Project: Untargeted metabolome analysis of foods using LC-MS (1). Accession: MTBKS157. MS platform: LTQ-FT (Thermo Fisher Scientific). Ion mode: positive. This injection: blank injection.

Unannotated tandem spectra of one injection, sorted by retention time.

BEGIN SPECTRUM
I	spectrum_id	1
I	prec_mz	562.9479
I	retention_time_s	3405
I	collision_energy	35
| mass | RelativeIntensity |
| :--- | :--- |
| 175.9543 | 262 |
| 322.3680 | 253 |
| 370.0103 | 330 |
| 426.6677 | 228 |
| 429.1281 | 405 |
| 495.5909 | 828 |
| 506.5405 | 347 |
| 522.0087 | 205 |
| 543.5906 | 999 |
| 545.3810 | 855 |
END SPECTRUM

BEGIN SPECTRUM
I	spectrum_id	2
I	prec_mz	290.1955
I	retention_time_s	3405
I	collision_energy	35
| mass | RelativeIntensity |
| :--- | :--- |
| 165.0019 | 253 |
| 200.0153 | 499 |
| 243.8235 | 128 |
| 250.0408 | 126 |
| 255.0126 | 240 |
| 259.1742 | 140 |
| 262.2136 | 166 |
| 272.2069 | 363 |
| 272.8964 | 999 |
| 280.8926 | 372 |
END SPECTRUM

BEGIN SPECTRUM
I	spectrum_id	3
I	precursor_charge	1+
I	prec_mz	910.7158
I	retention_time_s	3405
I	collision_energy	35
| mass | RelativeIntensity |
| :--- | :--- |
| 246.8501 | 158 |
| 614.8411 | 999 |
| 670.0665 | 431 |
| 802.7137 | 280 |
| 836.2859 | 452 |
| 861.7762 | 537 |
| 880.6769 | 202 |
END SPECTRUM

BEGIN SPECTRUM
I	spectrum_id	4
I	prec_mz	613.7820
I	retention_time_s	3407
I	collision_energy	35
| mass | RelativeIntensity |
| :--- | :--- |
| 417.2683 | 539 |
| 448.1720 | 469 |
| 542.0648 | 904 |
| 584.9737 | 999 |
| 595.1604 | 372 |
END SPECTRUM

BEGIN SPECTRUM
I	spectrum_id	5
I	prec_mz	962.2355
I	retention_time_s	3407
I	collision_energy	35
| mass | RelativeIntensity |
| :--- | :--- |
| 690.2651 | 539 |
| 897.6749 | 183 |
| 915.6583 | 999 |
END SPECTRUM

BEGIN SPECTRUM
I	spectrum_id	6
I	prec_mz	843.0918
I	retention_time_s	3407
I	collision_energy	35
| mass | RelativeIntensity |
| :--- | :--- |
| 540.6074 | 319 |
| 759.1993 | 288 |
| 824.4831 | 829 |
| 825.1041 | 999 |
END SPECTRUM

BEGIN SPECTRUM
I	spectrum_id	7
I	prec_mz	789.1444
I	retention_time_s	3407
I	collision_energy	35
| mass | RelativeIntensity |
| :--- | :--- |
| 687.5883 | 999 |
| 774.4625 | 519 |
END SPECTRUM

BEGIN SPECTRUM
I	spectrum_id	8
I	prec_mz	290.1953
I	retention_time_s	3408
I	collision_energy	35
| mass | RelativeIntensity |
| :--- | :--- |
| 200.0121 | 190 |
| 201.1390 | 226 |
| 219.2669 | 170 |
| 222.8250 | 227 |
| 236.1673 | 177 |
| 248.2490 | 280 |
| 255.1337 | 266 |
| 259.1890 | 399 |
| 269.2263 | 187 |
| 273.1203 | 999 |
END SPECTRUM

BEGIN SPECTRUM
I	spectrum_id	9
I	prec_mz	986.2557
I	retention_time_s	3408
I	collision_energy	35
| mass | RelativeIntensity |
| :--- | :--- |
| 891.1246 | 999 |
| 921.9009 | 805 |
END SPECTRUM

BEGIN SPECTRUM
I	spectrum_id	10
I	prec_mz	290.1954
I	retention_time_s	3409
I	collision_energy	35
| mass | RelativeIntensity |
| :--- | :--- |
| 140.8548 | 389 |
| 171.0823 | 999 |
| 181.1353 | 799 |
| 218.9741 | 236 |
| 232.1151 | 934 |
| 254.2582 | 325 |
| 255.0379 | 191 |
| 272.1302 | 411 |
| 273.0329 | 764 |
END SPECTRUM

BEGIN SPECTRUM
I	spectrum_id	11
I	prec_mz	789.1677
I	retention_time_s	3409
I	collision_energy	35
| mass | RelativeIntensity |
| :--- | :--- |
| 294.1163 | 360 |
| 545.8600 | 999 |
| 761.8365 | 823 |
END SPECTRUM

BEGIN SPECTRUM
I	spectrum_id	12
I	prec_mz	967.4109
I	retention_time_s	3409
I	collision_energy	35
| mass | RelativeIntensity |
| :--- | :--- |
| 289.9703 | 999 |
| 627.7712 | 752 |
END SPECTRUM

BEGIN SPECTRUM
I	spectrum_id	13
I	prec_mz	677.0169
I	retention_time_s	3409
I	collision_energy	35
| mass | RelativeIntensity |
| :--- | :--- |
| 503.5017 | 999 |
| 526.6560 | 313 |
END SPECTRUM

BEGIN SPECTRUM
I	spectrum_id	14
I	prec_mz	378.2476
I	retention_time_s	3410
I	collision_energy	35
| mass | RelativeIntensity |
| :--- | :--- |
| 288.9544 | 352 |
| 292.9963 | 175 |
| 297.0603 | 198 |
| 311.2170 | 323 |
| 329.1071 | 558 |
| 337.0765 | 163 |
| 341.9164 | 175 |
| 343.0989 | 357 |
| 360.0924 | 260 |
| 361.0810 | 999 |
END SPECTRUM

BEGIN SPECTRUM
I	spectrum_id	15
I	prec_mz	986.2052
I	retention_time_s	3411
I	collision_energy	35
| mass | RelativeIntensity |
| :--- | :--- |
| 512.1089 | 94 |
| 566.0025 | 400 |
| 668.5726 | 217 |
| 833.6249 | 108 |
| 915.1760 | 999 |
| 924.8090 | 208 |
| 930.9288 | 115 |
| 940.1464 | 364 |
| 967.3898 | 465 |
| 968.9164 | 158 |
END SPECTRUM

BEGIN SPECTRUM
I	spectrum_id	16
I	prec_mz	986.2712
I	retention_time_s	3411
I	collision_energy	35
| mass | RelativeIntensity |
| :--- | :--- |
| 527.3926 | 149 |
| 635.6151 | 434 |
| 692.4567 | 423 |
| 881.9432 | 999 |
| 915.9303 | 223 |
| 921.7224 | 285 |
| 938.1940 | 213 |
| 954.5215 | 911 |
END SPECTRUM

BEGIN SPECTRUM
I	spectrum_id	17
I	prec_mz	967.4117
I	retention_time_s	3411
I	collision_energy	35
| mass | RelativeIntensity |
| :--- | :--- |
| 820.9627 | 999 |
| 963.7221 | 382 |
END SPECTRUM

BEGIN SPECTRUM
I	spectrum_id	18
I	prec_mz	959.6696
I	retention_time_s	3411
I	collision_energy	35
| mass | RelativeIntensity |
| :--- | :--- |
| 255.9831 | 243 |
| 625.7207 | 228 |
| 895.2762 | 182 |
| 923.3307 | 999 |
END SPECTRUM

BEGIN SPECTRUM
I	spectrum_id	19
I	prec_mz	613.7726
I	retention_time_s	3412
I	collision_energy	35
| mass | RelativeIntensity |
| :--- | :--- |
| 283.0618 | 339 |
| 519.7361 | 711 |
| 523.3401 | 999 |
| 545.0436 | 374 |
| 555.9980 | 486 |
| 567.1306 | 289 |
| 575.3251 | 211 |
| 576.8953 | 344 |
| 595.4864 | 480 |
| 596.7583 | 497 |
END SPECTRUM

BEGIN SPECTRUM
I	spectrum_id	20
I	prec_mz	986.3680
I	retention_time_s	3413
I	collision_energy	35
| mass | RelativeIntensity |
| :--- | :--- |
| 413.8344 | 52 |
| 517.9222 | 307 |
| 672.9473 | 62 |
| 742.5942 | 41 |
| 845.2701 | 45 |
| 969.0793 | 999 |
END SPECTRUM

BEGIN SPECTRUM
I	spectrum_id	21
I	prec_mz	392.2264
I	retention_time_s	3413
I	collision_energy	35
| mass | RelativeIntensity |
| :--- | :--- |
| 148.8264 | 720 |
| 149.9260 | 762 |
| 180.9116 | 465 |
| 211.1996 | 495 |
| 267.0502 | 415 |
| 278.9704 | 562 |
| 279.8663 | 999 |
| 346.9745 | 579 |
| 374.1075 | 467 |
| 375.3346 | 704 |
END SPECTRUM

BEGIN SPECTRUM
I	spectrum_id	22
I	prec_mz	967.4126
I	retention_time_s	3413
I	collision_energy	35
| mass | RelativeIntensity |
| :--- | :--- |
| 695.7774 | 120 |
| 756.9108 | 436 |
| 775.2567 | 157 |
| 789.5321 | 237 |
| 856.3770 | 999 |
| 865.0703 | 363 |
| 931.7249 | 90 |
| 949.8872 | 164 |
| 958.0035 | 268 |
END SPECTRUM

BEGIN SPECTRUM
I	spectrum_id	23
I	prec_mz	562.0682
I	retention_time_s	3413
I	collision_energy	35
| mass | RelativeIntensity |
| :--- | :--- |
| 257.8569 | 411 |
| 341.3938 | 332 |
| 415.6570 | 999 |
| 441.2773 | 394 |
| 497.3646 | 490 |
| 507.2918 | 192 |
| 530.3983 | 193 |
END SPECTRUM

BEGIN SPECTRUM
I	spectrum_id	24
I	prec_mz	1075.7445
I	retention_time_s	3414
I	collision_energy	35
| mass | RelativeIntensity |
| :--- | :--- |
| 975.5709 | 999 |
END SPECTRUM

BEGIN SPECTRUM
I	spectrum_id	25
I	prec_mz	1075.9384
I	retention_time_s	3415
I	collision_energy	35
| mass | RelativeIntensity |
| :--- | :--- |
| 309.3286 | 438 |
| 369.3358 | 296 |
| 482.3541 | 999 |
END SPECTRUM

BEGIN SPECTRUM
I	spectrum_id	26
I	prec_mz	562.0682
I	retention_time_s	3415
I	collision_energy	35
| mass | RelativeIntensity |
| :--- | :--- |
| 283.2963 | 727 |
| 310.2812 | 393 |
| 341.0266 | 367 |
| 418.2072 | 897 |
| 500.3754 | 636 |
| 515.5479 | 503 |
| 516.2761 | 369 |
| 534.0136 | 523 |
| 534.8804 | 999 |
| 544.4229 | 565 |
END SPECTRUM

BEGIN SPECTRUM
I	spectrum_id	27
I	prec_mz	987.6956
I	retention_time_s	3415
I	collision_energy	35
| mass | RelativeIntensity |
| :--- | :--- |
| 826.8995 | 999 |
| 941.9210 | 575 |
| 960.2261 | 397 |
END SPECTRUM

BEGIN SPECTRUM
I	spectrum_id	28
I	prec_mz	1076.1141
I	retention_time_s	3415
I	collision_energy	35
| mass | RelativeIntensity |
| :--- | :--- |
| 639.4839 | 744 |
| 754.5803 | 401 |
| 810.1212 | 150 |
| 899.0563 | 822 |
| 1011.6920 | 554 |
| 1037.6863 | 999 |
END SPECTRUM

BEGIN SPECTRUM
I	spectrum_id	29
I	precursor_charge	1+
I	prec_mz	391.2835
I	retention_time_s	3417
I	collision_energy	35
| mass | RelativeIntensity |
| :--- | :--- |
| 148.9766 | 999 |
| 149.9108 | 314 |
| 168.0012 | 294 |
| 279.1030 | 149 |
| 279.9337 | 446 |
| 317.9886 | 155 |
| 328.9926 | 129 |
| 343.3028 | 211 |
| 374.2377 | 674 |
| 375.1443 | 233 |
END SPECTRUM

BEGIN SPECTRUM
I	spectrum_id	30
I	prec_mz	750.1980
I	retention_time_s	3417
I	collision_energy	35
| mass | RelativeIntensity |
| :--- | :--- |
| 601.1508 | 391 |
| 642.0635 | 999 |
| 690.0099 | 144 |
| 715.9995 | 757 |
| 731.6931 | 715 |
| 734.7901 | 412 |
| 745.7454 | 461 |
END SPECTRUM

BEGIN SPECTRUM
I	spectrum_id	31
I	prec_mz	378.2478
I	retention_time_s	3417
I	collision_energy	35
| mass | RelativeIntensity |
| :--- | :--- |
| 144.8946 | 192 |
| 311.1002 | 389 |
| 322.0807 | 288 |
| 333.2864 | 300 |
| 342.9552 | 207 |
| 347.3638 | 192 |
| 360.2480 | 999 |
| 361.1734 | 949 |
| 362.4102 | 288 |
| 368.4467 | 317 |
END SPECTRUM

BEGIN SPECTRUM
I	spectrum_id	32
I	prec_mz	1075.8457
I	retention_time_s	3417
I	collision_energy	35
| mass | RelativeIntensity |
| :--- | :--- |
| 442.6299 | 758 |
| 679.3203 | 999 |
END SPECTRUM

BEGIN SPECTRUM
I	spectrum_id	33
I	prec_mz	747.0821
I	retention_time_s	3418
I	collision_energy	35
| mass | RelativeIntensity |
| :--- | :--- |
| 402.2234 | 240 |
| 441.2669 | 170 |
| 685.0500 | 141 |
| 702.9230 | 664 |
| 704.2675 | 999 |
| 728.7044 | 174 |
END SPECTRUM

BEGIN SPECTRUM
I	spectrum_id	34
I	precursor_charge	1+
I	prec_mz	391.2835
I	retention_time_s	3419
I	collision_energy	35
| mass | RelativeIntensity |
| :--- | :--- |
| 149.0597 | 705 |
| 150.0210 | 277 |
| 166.9227 | 352 |
| 260.8524 | 542 |
| 261.7097 | 489 |
| 279.7042 | 999 |
| 350.7724 | 270 |
| 352.7406 | 151 |
| 374.2070 | 289 |
| 375.0303 | 291 |
END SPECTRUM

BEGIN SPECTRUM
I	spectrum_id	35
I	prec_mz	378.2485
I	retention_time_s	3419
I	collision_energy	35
| mass | RelativeIntensity |
| :--- | :--- |
| 144.8926 | 311 |
| 150.9756 | 118 |
| 178.9971 | 147 |
| 200.9656 | 172 |
| 214.8605 | 246 |
| 310.9278 | 143 |
| 324.0028 | 204 |
| 324.7761 | 172 |
| 329.1011 | 832 |
| 361.2404 | 999 |
END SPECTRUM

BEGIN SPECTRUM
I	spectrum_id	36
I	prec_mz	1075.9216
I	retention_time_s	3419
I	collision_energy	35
| mass | RelativeIntensity |
| :--- | :--- |
| 629.3078 | 999 |
END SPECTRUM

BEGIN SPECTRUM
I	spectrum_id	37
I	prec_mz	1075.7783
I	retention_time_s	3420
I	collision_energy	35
| mass | RelativeIntensity |
| :--- | :--- |
| 996.6375 | 999 |
END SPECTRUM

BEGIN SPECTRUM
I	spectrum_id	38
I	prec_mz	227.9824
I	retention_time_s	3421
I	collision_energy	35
| mass | RelativeIntensity |
| :--- | :--- |
| 183.1498 | 35 |
| 186.8098 | 999 |
| 210.1627 | 119 |
END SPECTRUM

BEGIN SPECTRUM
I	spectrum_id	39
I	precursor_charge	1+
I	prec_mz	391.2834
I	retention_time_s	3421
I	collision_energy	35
| mass | RelativeIntensity |
| :--- | :--- |
| 149.0535 | 458 |
| 149.9992 | 559 |
| 166.8763 | 775 |
| 269.0211 | 793 |
| 279.1171 | 437 |
| 280.1130 | 586 |
| 343.2546 | 999 |
| 351.2032 | 699 |
| 357.0456 | 402 |
| 365.7166 | 771 |
END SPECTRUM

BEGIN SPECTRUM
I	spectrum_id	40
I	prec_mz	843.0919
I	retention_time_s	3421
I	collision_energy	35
| mass | RelativeIntensity |
| :--- | :--- |
| 434.0090 | 999 |
| 449.3629 | 784 |
| 769.6413 | 519 |
END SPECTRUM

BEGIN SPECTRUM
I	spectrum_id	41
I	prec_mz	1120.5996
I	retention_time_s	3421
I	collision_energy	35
| mass | RelativeIntensity |
| :--- | :--- |
| 960.5692 | 215 |
| 1061.3101 | 999 |
END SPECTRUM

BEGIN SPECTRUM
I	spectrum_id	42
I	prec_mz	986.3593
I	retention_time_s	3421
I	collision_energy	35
| mass | RelativeIntensity |
| :--- | :--- |
| 580.6005 | 71 |
| 711.6781 | 127 |
| 792.5724 | 999 |
| 895.0730 | 156 |
| 966.4805 | 312 |
END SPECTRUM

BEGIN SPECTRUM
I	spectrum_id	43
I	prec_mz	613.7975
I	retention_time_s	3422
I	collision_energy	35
| mass | RelativeIntensity |
| :--- | :--- |
| 193.2062 | 206 |
| 255.2956 | 340 |
| 284.0324 | 212 |
| 399.8643 | 999 |
| 459.2877 | 308 |
| 461.0040 | 464 |
| 549.5473 | 859 |
| 560.6986 | 824 |
| 577.2324 | 182 |
END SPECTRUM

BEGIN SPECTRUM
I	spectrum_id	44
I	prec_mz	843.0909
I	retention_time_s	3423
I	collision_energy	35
| mass | RelativeIntensity |
| :--- | :--- |
| 393.8582 | 125 |
| 514.3070 | 705 |
| 642.6855 | 202 |
| 726.4316 | 320 |
| 730.8099 | 125 |
| 745.7422 | 367 |
| 785.1530 | 999 |
| 822.8657 | 247 |
| 824.2405 | 330 |
| 833.8221 | 270 |
END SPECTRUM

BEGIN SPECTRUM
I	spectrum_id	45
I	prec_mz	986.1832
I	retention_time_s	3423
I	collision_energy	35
| mass | RelativeIntensity |
| :--- | :--- |
| 537.7160 | 121 |
| 579.5112 | 156 |
| 931.7214 | 176 |
| 941.5676 | 999 |
| 953.8883 | 133 |
END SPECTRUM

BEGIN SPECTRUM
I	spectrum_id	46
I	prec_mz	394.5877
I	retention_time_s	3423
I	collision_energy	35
| mass | RelativeIntensity |
| :--- | :--- |
| 207.1369 | 954 |
| 264.0935 | 433 |
| 289.7643 | 826 |
| 295.1372 | 562 |
| 300.1613 | 321 |
| 348.7088 | 313 |
| 351.0996 | 696 |
| 376.0993 | 246 |
| 377.2882 | 999 |
| 384.9811 | 413 |
END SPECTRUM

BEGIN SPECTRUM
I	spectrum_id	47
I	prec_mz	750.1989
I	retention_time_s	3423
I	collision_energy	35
| mass | RelativeIntensity |
| :--- | :--- |
| 478.1027 | 941 |
| 527.8793 | 266 |
| 627.8184 | 919 |
| 672.1425 | 999 |
| 685.4628 | 969 |
| 730.4828 | 594 |
END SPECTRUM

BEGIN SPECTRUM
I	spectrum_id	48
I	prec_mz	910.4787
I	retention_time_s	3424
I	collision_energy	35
| mass | RelativeIntensity |
| :--- | :--- |
| 507.2189 | 171 |
| 839.8425 | 999 |
| 840.6940 | 686 |
| 843.1030 | 397 |
| 848.5214 | 214 |
| 892.7570 | 418 |
| 901.4163 | 427 |
| 908.0037 | 151 |
END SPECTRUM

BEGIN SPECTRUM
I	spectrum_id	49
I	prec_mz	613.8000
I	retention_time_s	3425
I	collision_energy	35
| mass | RelativeIntensity |
| :--- | :--- |
| 492.4205 | 480 |
| 545.5240 | 355 |
| 553.3531 | 877 |
| 567.0560 | 999 |
| 569.4005 | 581 |
| 577.0395 | 333 |
END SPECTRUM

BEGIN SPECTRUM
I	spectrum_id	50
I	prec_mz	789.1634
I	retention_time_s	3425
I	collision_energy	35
| mass | RelativeIntensity |
| :--- | :--- |
| 257.0404 | 572 |
| 632.6808 | 936 |
| 746.7434 | 436 |
| 771.4210 | 999 |
END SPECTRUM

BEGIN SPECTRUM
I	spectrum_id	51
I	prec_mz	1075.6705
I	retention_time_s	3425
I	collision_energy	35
| mass | RelativeIntensity |
| :--- | :--- |
| 776.5024 | 645 |
| 874.9515 | 999 |
END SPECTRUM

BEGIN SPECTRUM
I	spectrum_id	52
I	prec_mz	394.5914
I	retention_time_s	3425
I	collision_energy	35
| mass | RelativeIntensity |
| :--- | :--- |
| 311.3500 | 83 |
| 313.2465 | 138 |
| 320.2304 | 281 |
| 324.3322 | 104 |
| 330.3160 | 79 |
| 338.9599 | 74 |
| 348.8384 | 123 |
| 353.9162 | 99 |
| 363.4042 | 99 |
| 377.4072 | 999 |
END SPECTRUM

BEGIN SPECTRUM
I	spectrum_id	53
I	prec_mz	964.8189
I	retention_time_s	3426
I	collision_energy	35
| mass | RelativeIntensity |
| :--- | :--- |
| 691.8134 | 187 |
| 714.5608 | 150 |
| 867.5590 | 341 |
| 937.5655 | 164 |
| 943.5820 | 999 |
| 946.2431 | 158 |
END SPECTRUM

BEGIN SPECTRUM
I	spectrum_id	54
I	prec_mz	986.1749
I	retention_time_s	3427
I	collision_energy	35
| mass | RelativeIntensity |
| :--- | :--- |
| 730.1532 | 999 |
END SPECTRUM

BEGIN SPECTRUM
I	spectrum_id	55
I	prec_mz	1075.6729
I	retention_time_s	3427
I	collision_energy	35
| mass | RelativeIntensity |
| :--- | :--- |
| 932.4727 | 999 |
| 991.3241 | 220 |
END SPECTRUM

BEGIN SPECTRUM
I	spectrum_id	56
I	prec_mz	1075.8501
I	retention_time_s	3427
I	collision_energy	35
| mass | RelativeIntensity |
| :--- | :--- |
| 895.8247 | 999 |
| 961.8376 | 523 |
| 1019.9458 | 826 |
END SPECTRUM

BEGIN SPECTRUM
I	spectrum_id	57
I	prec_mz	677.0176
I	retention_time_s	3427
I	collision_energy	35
| mass | RelativeIntensity |
| :--- | :--- |
| 604.9062 | 999 |
END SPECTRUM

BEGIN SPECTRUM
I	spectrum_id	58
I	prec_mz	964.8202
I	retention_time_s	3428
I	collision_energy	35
| mass | RelativeIntensity |
| :--- | :--- |
| 905.7940 | 221 |
| 907.1644 | 999 |
| 947.5934 | 207 |
END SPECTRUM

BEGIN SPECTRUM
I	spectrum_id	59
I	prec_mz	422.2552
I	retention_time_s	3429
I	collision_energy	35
| mass | RelativeIntensity |
| :--- | :--- |
| 183.0515 | 297 |
| 220.9342 | 518 |
| 247.2045 | 752 |
| 337.2158 | 373 |
| 359.1772 | 557 |
| 369.3041 | 656 |
| 377.8493 | 273 |
| 391.3309 | 999 |
| 404.4927 | 277 |
| 405.1089 | 442 |
END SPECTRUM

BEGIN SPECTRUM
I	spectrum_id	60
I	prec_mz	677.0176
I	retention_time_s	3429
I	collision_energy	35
| mass | RelativeIntensity |
| :--- | :--- |
| 311.2833 | 503 |
| 496.3764 | 999 |
| 606.7356 | 334 |
| 638.6312 | 223 |
| 658.1733 | 902 |
| 658.8626 | 336 |
| 659.4805 | 282 |
END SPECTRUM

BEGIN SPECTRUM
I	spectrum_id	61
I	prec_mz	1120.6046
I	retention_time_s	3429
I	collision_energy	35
| mass | RelativeIntensity |
| :--- | :--- |
| 779.7380 | 261 |
| 890.1781 | 599 |
| 984.9680 | 339 |
| 990.1450 | 999 |
| 1031.6741 | 261 |
| 1088.7078 | 340 |
END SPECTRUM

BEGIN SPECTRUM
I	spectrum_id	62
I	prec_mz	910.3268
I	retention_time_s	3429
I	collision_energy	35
| mass | RelativeIntensity |
| :--- | :--- |
| 743.3287 | 302 |
| 759.7875 | 960 |
| 764.6169 | 728 |
| 868.1382 | 943 |
| 874.5895 | 999 |
END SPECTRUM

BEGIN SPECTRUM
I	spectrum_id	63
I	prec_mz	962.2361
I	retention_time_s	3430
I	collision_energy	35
| mass | RelativeIntensity |
| :--- | :--- |
| 744.0983 | 999 |
END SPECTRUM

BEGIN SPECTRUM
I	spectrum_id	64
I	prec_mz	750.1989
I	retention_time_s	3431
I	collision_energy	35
| mass | RelativeIntensity |
| :--- | :--- |
| 334.8292 | 160 |
| 507.1902 | 270 |
| 532.2087 | 122 |
| 703.8386 | 204 |
| 705.6290 | 999 |
| 709.6616 | 779 |
| 732.2017 | 605 |
END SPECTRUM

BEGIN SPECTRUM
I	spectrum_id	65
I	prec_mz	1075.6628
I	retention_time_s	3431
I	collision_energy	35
| mass | RelativeIntensity |
| :--- | :--- |
| 987.2814 | 438 |
| 1056.0765 | 999 |
END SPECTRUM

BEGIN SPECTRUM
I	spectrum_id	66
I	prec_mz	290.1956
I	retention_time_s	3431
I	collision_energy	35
| mass | RelativeIntensity |
| :--- | :--- |
| 176.9986 | 74 |
| 180.8387 | 89 |
| 191.0309 | 116 |
| 200.0280 | 500 |
| 226.7686 | 185 |
| 235.2476 | 75 |
| 240.8142 | 73 |
| 254.8400 | 278 |
| 272.1528 | 684 |
| 272.9374 | 999 |
END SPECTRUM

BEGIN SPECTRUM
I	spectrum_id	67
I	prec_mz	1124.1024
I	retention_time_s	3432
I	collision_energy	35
| mass | RelativeIntensity |
| :--- | :--- |
| 880.2010 | 520 |
| 1025.6340 | 999 |
END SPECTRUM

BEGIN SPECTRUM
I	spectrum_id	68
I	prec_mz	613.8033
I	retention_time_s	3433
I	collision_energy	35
| mass | RelativeIntensity |
| :--- | :--- |
| 473.5331 | 656 |
| 502.6396 | 354 |
| 556.2645 | 999 |
| 595.8103 | 482 |
END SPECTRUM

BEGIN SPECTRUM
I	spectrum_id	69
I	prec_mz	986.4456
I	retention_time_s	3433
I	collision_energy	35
| mass | RelativeIntensity |
| :--- | :--- |
| 607.3237 | 165 |
| 725.3320 | 507 |
| 773.1111 | 551 |
| 792.6471 | 245 |
| 835.9060 | 245 |
| 954.6490 | 437 |
| 961.3665 | 803 |
| 967.9188 | 208 |
| 969.1426 | 999 |
| 969.9163 | 971 |
END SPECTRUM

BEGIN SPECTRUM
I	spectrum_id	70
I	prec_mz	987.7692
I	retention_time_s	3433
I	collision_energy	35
| mass | RelativeIntensity |
| :--- | :--- |
| 495.7902 | 999 |
| 672.4932 | 175 |
| 695.2506 | 496 |
| 787.3302 | 764 |
| 814.3560 | 869 |
| 969.3372 | 643 |
| 974.6848 | 188 |
END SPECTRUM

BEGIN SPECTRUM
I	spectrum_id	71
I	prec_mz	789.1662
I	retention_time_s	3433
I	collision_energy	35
| mass | RelativeIntensity |
| :--- | :--- |
| 585.1451 | 113 |
| 701.9272 | 439 |
| 762.7870 | 197 |
| 765.1984 | 999 |
| 770.8847 | 352 |
END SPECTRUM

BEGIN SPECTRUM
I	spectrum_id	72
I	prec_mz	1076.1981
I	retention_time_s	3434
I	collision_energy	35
| mass | RelativeIntensity |
| :--- | :--- |
| 863.0500 | 650 |
| 966.6077 | 999 |
| 968.6854 | 706 |
| 977.8417 | 321 |
END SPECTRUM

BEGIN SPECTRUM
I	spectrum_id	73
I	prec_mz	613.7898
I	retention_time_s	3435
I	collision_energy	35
| mass | RelativeIntensity |
| :--- | :--- |
| 349.3746 | 376 |
| 427.0523 | 567 |
| 514.2386 | 234 |
| 525.2430 | 485 |
| 567.5568 | 160 |
| 577.9053 | 999 |
| 591.0254 | 377 |
END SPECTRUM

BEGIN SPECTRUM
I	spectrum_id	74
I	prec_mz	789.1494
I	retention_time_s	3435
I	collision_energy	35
| mass | RelativeIntensity |
| :--- | :--- |
| 527.4767 | 999 |
| 611.5138 | 257 |
| 641.3228 | 614 |
| 713.7902 | 209 |
| 743.1274 | 650 |
| 752.9175 | 257 |
| 754.1175 | 284 |
| 761.7405 | 201 |
| 771.9052 | 533 |
END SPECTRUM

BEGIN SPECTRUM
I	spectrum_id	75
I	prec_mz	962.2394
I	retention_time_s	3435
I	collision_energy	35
| mass | RelativeIntensity |
| :--- | :--- |
| 847.8164 | 136 |
| 884.4054 | 582 |
| 923.8995 | 999 |
| 934.7663 | 123 |
| 946.8798 | 188 |
END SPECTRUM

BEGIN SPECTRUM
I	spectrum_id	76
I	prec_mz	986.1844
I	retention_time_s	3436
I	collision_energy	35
| mass | RelativeIntensity |
| :--- | :--- |
| 301.2458 | 485 |
| 632.9507 | 275 |
| 685.4263 | 151 |
| 820.0289 | 66 |
| 857.0773 | 999 |
| 867.8435 | 52 |
| 868.6379 | 143 |
| 870.6276 | 68 |
| 946.5405 | 91 |
END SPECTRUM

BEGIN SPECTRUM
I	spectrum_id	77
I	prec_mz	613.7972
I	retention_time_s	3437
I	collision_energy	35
| mass | RelativeIntensity |
| :--- | :--- |
| 403.3625 | 349 |
| 411.4229 | 300 |
| 415.4093 | 301 |
| 457.2628 | 213 |
| 534.6759 | 455 |
| 541.8003 | 429 |
| 559.4113 | 329 |
| 560.5051 | 169 |
| 595.5909 | 999 |
| 596.3477 | 695 |
END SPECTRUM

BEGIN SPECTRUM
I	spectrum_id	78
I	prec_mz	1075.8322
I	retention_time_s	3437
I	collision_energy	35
| mass | RelativeIntensity |
| :--- | :--- |
| 1010.1042 | 143 |
| 1033.3898 | 999 |
| 1037.3713 | 179 |
END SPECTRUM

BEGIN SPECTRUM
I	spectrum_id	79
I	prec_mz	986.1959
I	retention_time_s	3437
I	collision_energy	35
| mass | RelativeIntensity |
| :--- | :--- |
| 442.2094 | 158 |
| 720.0220 | 269 |
| 899.9073 | 401 |
| 939.3192 | 323 |
| 944.5302 | 269 |
| 948.3369 | 645 |
| 967.5840 | 376 |
| 975.0087 | 999 |
| 975.8931 | 629 |
| 977.6454 | 421 |
END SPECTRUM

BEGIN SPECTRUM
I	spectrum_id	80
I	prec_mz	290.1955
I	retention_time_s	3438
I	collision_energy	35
| mass | RelativeIntensity |
| :--- | :--- |
| 127.0307 | 67 |
| 136.9245 | 184 |
| 239.0983 | 93 |
| 240.1046 | 59 |
| 245.1942 | 124 |
| 249.0920 | 142 |
| 262.2966 | 89 |
| 263.0737 | 105 |
| 271.8149 | 115 |
| 272.8761 | 999 |
END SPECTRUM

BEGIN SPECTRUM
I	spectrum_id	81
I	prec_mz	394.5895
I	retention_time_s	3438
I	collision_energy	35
| mass | RelativeIntensity |
| :--- | :--- |
| 119.0607 | 171 |
| 199.1119 | 145 |
| 277.0212 | 148 |
| 313.2084 | 195 |
| 350.2161 | 184 |
| 358.4053 | 173 |
| 359.2978 | 383 |
| 371.6744 | 323 |
| 376.1739 | 900 |
| 377.2395 | 999 |
END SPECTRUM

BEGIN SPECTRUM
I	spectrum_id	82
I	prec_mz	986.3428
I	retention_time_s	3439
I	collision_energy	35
| mass | RelativeIntensity |
| :--- | :--- |
| 497.6855 | 188 |
| 887.8260 | 999 |
| 893.9017 | 522 |
END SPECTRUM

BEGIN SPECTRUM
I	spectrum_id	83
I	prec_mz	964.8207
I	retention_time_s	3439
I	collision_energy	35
| mass | RelativeIntensity |
| :--- | :--- |
| 371.7256 | 283 |
| 789.4835 | 999 |
| 847.8819 | 680 |
| 918.2083 | 384 |
END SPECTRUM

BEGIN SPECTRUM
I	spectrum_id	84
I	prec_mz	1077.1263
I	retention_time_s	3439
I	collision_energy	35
| mass | RelativeIntensity |
| :--- | :--- |
| 320.1341 | 273 |
| 907.9183 | 171 |
| 909.3293 | 262 |
| 921.6477 | 563 |
| 969.1914 | 329 |
| 998.1011 | 819 |
| 1055.3855 | 943 |
| 1063.2008 | 367 |
| 1064.7056 | 999 |
| 1067.5258 | 659 |
END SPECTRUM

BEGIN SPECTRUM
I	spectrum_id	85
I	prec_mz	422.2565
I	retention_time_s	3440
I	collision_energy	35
| mass | RelativeIntensity |
| :--- | :--- |
| 185.2218 | 203 |
| 258.0616 | 215 |
| 264.2305 | 193 |
| 285.2126 | 249 |
| 351.3485 | 239 |
| 363.1212 | 515 |
| 368.8651 | 182 |
| 373.0089 | 228 |
| 390.9893 | 999 |
| 404.1850 | 799 |
END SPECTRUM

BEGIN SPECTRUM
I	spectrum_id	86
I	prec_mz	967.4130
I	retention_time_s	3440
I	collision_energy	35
| mass | RelativeIntensity |
| :--- | :--- |
| 757.4068 | 405 |
| 856.2132 | 999 |
| 910.2967 | 120 |
END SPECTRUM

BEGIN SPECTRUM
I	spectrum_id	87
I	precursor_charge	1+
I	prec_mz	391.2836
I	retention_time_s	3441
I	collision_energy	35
| mass | RelativeIntensity |
| :--- | :--- |
| 148.9932 | 999 |
| 149.9242 | 787 |
| 167.0442 | 242 |
| 168.0045 | 833 |
| 279.1403 | 538 |
| 280.1145 | 973 |
| 342.8874 | 233 |
| 356.9664 | 328 |
| 374.2247 | 754 |
| 375.1212 | 492 |
END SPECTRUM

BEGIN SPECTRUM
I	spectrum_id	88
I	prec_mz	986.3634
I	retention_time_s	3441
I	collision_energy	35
| mass | RelativeIntensity |
| :--- | :--- |
| 469.0522 | 110 |
| 576.2386 | 52 |
| 604.0642 | 165 |
| 633.0848 | 248 |
| 735.1726 | 94 |
| 868.7633 | 100 |
| 936.2664 | 54 |
| 941.5356 | 78 |
| 951.5420 | 86 |
| 962.3687 | 999 |
END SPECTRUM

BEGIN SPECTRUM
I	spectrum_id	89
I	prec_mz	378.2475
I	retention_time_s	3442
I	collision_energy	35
| mass | RelativeIntensity |
| :--- | :--- |
| 140.9410 | 497 |
| 155.1014 | 999 |
| 203.2050 | 308 |
| 256.2684 | 237 |
| 328.6933 | 537 |
| 329.3239 | 927 |
| 343.3484 | 806 |
| 359.8241 | 212 |
| 360.7541 | 605 |
END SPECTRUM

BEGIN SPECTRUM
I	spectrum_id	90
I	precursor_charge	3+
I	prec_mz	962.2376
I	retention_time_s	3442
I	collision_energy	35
| mass | RelativeIntensity |
| :--- | :--- |
| 1803.1310 | 236 |
| 1825.0804 | 153 |
| 1857.8295 | 185 |
| 1922.4545 | 297 |
| 1954.1086 | 198 |
| 1966.7579 | 462 |
| 1978.5699 | 471 |
| 1985.3792 | 212 |
| 1993.9730 | 999 |
| 1995.3082 | 569 |
END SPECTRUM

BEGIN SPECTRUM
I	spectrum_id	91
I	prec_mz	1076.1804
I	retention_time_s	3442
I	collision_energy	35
| mass | RelativeIntensity |
| :--- | :--- |
| 731.6340 | 999 |
| 874.9537 | 119 |
| 1024.9204 | 156 |
END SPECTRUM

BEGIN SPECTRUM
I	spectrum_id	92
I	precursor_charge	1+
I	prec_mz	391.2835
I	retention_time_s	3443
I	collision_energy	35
| mass | RelativeIntensity |
| :--- | :--- |
| 135.0917 | 348 |
| 148.9309 | 999 |
| 149.8100 | 195 |
| 167.1512 | 237 |
| 278.9283 | 226 |
| 280.0572 | 280 |
| 343.0244 | 365 |
| 357.2318 | 240 |
| 375.2104 | 269 |
| 383.2071 | 177 |
END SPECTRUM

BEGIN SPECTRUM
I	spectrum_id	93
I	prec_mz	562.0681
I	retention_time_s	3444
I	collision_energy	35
| mass | RelativeIntensity |
| :--- | :--- |
| 315.3375 | 883 |
| 433.3121 | 999 |
| 468.4181 | 321 |
| 502.9135 | 666 |
| 526.3784 | 293 |
| 527.3448 | 932 |
| 544.9682 | 373 |
END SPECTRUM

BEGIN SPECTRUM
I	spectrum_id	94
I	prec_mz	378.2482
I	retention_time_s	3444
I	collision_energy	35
| mass | RelativeIntensity |
| :--- | :--- |
| 235.1526 | 174 |
| 243.1155 | 235 |
| 288.8747 | 377 |
| 297.3284 | 211 |
| 315.1953 | 474 |
| 337.2671 | 197 |
| 342.9799 | 583 |
| 347.0074 | 171 |
| 360.6834 | 999 |
| 361.3561 | 337 |
END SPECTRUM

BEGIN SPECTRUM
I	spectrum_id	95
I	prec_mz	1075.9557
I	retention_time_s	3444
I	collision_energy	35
| mass | RelativeIntensity |
| :--- | :--- |
| 407.2221 | 267 |
| 587.0143 | 165 |
| 786.8173 | 284 |
| 1035.7310 | 999 |
| 1038.7985 | 279 |
END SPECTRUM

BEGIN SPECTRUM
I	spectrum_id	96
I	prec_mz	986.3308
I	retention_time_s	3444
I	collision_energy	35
| mass | RelativeIntensity |
| :--- | :--- |
| 461.5122 | 284 |
| 725.4861 | 471 |
| 824.7778 | 452 |
| 841.3831 | 399 |
| 898.9753 | 390 |
| 916.6797 | 999 |
| 950.3188 | 805 |
| 961.5973 | 941 |
| 968.3362 | 715 |
| 970.0685 | 632 |
END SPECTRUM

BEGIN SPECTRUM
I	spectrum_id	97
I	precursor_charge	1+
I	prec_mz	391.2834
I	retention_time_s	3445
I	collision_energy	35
| mass | RelativeIntensity |
| :--- | :--- |
| 149.0403 | 999 |
| 149.9651 | 498 |
| 166.8427 | 483 |
| 167.8955 | 239 |
| 194.8882 | 215 |
| 260.9279 | 502 |
| 279.0954 | 209 |
| 279.9961 | 420 |
| 343.1361 | 366 |
| 374.3897 | 490 |
END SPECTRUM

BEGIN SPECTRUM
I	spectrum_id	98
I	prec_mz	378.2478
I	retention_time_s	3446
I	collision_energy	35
| mass | RelativeIntensity |
| :--- | :--- |
| 151.0571 | 110 |
| 187.2006 | 131 |
| 213.1506 | 111 |
| 273.0740 | 99 |
| 291.2525 | 217 |
| 311.0682 | 150 |
| 342.3495 | 98 |
| 342.9996 | 293 |
| 360.2460 | 484 |
| 361.0191 | 999 |
END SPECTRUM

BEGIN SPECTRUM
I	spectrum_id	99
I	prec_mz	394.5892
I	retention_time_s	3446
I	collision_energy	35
| mass | RelativeIntensity |
| :--- | :--- |
| 185.0785 | 170 |
| 210.9529 | 177 |
| 219.1631 | 116 |
| 264.1463 | 159 |
| 316.2235 | 200 |
| 335.2397 | 212 |
| 358.6758 | 155 |
| 366.4521 | 122 |
| 376.2632 | 425 |
| 377.3523 | 999 |
END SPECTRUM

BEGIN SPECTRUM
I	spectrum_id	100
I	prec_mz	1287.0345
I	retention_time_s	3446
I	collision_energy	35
| mass | RelativeIntensity |
| :--- | :--- |
| 740.0452 | 999 |
| 819.7864 | 457 |
END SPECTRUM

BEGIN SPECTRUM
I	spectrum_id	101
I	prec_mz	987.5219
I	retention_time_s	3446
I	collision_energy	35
| mass | RelativeIntensity |
| :--- | :--- |
| 597.4081 | 436 |
| 600.9187 | 720 |
| 865.8661 | 999 |
| 909.0077 | 960 |
| 926.3788 | 470 |
| 970.1489 | 291 |
END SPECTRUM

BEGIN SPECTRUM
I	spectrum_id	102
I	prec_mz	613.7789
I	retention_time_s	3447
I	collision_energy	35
| mass | RelativeIntensity |
| :--- | :--- |
| 314.8796 | 449 |
| 433.7191 | 227 |
| 457.1566 | 171 |
| 508.9587 | 200 |
| 528.0298 | 95 |
| 537.2554 | 331 |
| 595.4774 | 113 |
| 605.1877 | 999 |
END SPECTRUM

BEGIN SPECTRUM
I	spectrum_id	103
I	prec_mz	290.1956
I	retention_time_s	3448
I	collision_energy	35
| mass | RelativeIntensity |
| :--- | :--- |
| 107.1086 | 282 |
| 122.9566 | 527 |
| 140.0282 | 580 |
| 203.1007 | 463 |
| 227.0491 | 463 |
| 241.0509 | 664 |
| 249.0606 | 273 |
| 254.9577 | 680 |
| 258.7711 | 350 |
| 273.1869 | 999 |
END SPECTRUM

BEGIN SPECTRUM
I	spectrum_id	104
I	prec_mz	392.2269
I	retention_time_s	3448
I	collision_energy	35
| mass | RelativeIntensity |
| :--- | :--- |
| 148.9563 | 999 |
| 150.1174 | 156 |
| 168.0278 | 142 |
| 260.9647 | 239 |
| 279.1947 | 258 |
| 280.1571 | 233 |
| 343.3419 | 142 |
| 357.3646 | 235 |
| 374.2173 | 385 |
| 375.0115 | 133 |
END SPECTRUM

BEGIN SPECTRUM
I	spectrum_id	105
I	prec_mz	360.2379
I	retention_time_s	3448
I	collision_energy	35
| mass | RelativeIntensity |
| :--- | :--- |
| 218.7473 | 149 |
| 223.2291 | 396 |
| 229.0492 | 156 |
| 289.1630 | 319 |
| 311.1332 | 652 |
| 324.2086 | 150 |
| 325.0392 | 600 |
| 329.1154 | 361 |
| 342.1007 | 999 |
| 343.1775 | 305 |
END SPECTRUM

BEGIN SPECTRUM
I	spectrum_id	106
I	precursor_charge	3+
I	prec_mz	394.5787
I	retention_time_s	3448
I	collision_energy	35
| mass | RelativeIntensity |
| :--- | :--- |
| 107.7302 | 142 |
| 124.0788 | 198 |
| 239.0118 | 131 |
| 265.2279 | 153 |
| 279.3950 | 221 |
| 295.2887 | 288 |
| 325.1471 | 146 |
| 349.0725 | 350 |
| 376.3672 | 518 |
| 377.3221 | 999 |
END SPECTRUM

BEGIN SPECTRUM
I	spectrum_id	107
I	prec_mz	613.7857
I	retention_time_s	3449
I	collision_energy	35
| mass | RelativeIntensity |
| :--- | :--- |
| 295.2018 | 505 |
| 397.3093 | 336 |
| 401.7667 | 220 |
| 415.7353 | 546 |
| 435.7363 | 575 |
| 499.3032 | 283 |
| 554.1909 | 422 |
| 560.7408 | 999 |
| 569.9083 | 251 |
| 605.8972 | 215 |
END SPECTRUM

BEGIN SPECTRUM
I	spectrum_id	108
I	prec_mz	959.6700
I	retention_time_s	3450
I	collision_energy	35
| mass | RelativeIntensity |
| :--- | :--- |
| 534.1338 | 999 |
END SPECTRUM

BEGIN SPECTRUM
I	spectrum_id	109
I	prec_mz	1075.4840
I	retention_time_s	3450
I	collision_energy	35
| mass | RelativeIntensity |
| :--- | :--- |
| 373.0699 | 999 |
| 666.3270 | 389 |
| 888.9103 | 363 |
| 922.0579 | 774 |
| 1020.9752 | 477 |
END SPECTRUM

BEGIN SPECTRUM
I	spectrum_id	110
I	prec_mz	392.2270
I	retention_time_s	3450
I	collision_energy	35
| mass | RelativeIntensity |
| :--- | :--- |
| 124.9692 | 171 |
| 135.1236 | 130 |
| 149.0128 | 999 |
| 149.9951 | 600 |
| 167.0300 | 277 |
| 260.1994 | 223 |
| 280.0204 | 918 |
| 356.9036 | 156 |
| 374.1178 | 346 |
| 375.0873 | 427 |
END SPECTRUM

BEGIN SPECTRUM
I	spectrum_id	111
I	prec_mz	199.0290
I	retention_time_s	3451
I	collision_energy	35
| mass | RelativeIntensity |
| :--- | :--- |
| 82.9468 | 176 |
| 94.9752 | 126 |
| 96.9661 | 308 |
| 106.9299 | 150 |
| 123.0944 | 132 |
| 127.9942 | 126 |
| 135.0332 | 141 |
| 138.9979 | 152 |
| 157.9009 | 999 |
| 181.0693 | 655 |
END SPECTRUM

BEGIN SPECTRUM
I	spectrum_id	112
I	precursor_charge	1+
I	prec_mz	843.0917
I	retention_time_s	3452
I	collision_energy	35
| mass | RelativeIntensity |
| :--- | :--- |
| 243.9628 | 920 |
| 294.3381 | 999 |
| 368.8173 | 438 |
| 589.8203 | 496 |
| 736.1976 | 460 |
| 746.9848 | 324 |
| 781.3804 | 553 |
| 817.2123 | 438 |
| 838.9083 | 723 |
END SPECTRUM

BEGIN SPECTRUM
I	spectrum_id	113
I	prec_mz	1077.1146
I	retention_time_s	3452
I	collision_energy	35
| mass | RelativeIntensity |
| :--- | :--- |
| 648.4426 | 278 |
| 793.6425 | 728 |
| 899.9934 | 216 |
| 975.7634 | 999 |
| 1050.3059 | 492 |
| 1058.8026 | 186 |
END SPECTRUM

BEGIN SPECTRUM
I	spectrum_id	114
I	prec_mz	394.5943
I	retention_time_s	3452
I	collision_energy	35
| mass | RelativeIntensity |
| :--- | :--- |
| 215.1246 | 98 |
| 290.1622 | 226 |
| 309.3375 | 133 |
| 341.3485 | 86 |
| 349.9180 | 145 |
| 352.7345 | 259 |
| 363.0911 | 126 |
| 375.7426 | 204 |
| 377.1048 | 999 |
| 385.8912 | 130 |
END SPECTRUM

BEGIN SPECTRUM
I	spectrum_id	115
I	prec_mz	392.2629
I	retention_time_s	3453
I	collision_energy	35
| mass | RelativeIntensity |
| :--- | :--- |
| 148.8634 | 999 |
| 149.9840 | 318 |
| 151.0901 | 406 |
| 166.9084 | 377 |
| 279.0404 | 650 |
| 279.8588 | 582 |
| 343.1075 | 604 |
| 354.7270 | 438 |
| 357.4269 | 477 |
| 375.0980 | 442 |
END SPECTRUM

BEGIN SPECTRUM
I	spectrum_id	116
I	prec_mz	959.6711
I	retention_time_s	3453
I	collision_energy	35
| mass | RelativeIntensity |
| :--- | :--- |
| 397.1371 | 574 |
| 473.3527 | 304 |
| 842.9118 | 212 |
| 850.9307 | 742 |
| 898.5662 | 509 |
| 911.5619 | 999 |
| 941.2635 | 593 |
END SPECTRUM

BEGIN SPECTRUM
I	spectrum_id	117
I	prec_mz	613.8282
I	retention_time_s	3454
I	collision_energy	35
| mass | RelativeIntensity |
| :--- | :--- |
| 303.1273 | 477 |
| 353.2778 | 358 |
| 366.8075 | 349 |
| 455.6531 | 581 |
| 484.1967 | 464 |
| 503.3489 | 999 |
| 549.1834 | 512 |
| 568.4714 | 215 |
| 595.6111 | 503 |
| 596.5515 | 476 |
END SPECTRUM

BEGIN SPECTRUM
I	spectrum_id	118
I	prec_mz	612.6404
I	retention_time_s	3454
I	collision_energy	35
| mass | RelativeIntensity |
| :--- | :--- |
| 472.2961 | 340 |
| 492.3599 | 224 |
| 497.9273 | 76 |
| 566.1155 | 174 |
| 577.2305 | 93 |
| 584.6904 | 711 |
| 595.3268 | 999 |
| 595.9536 | 475 |
END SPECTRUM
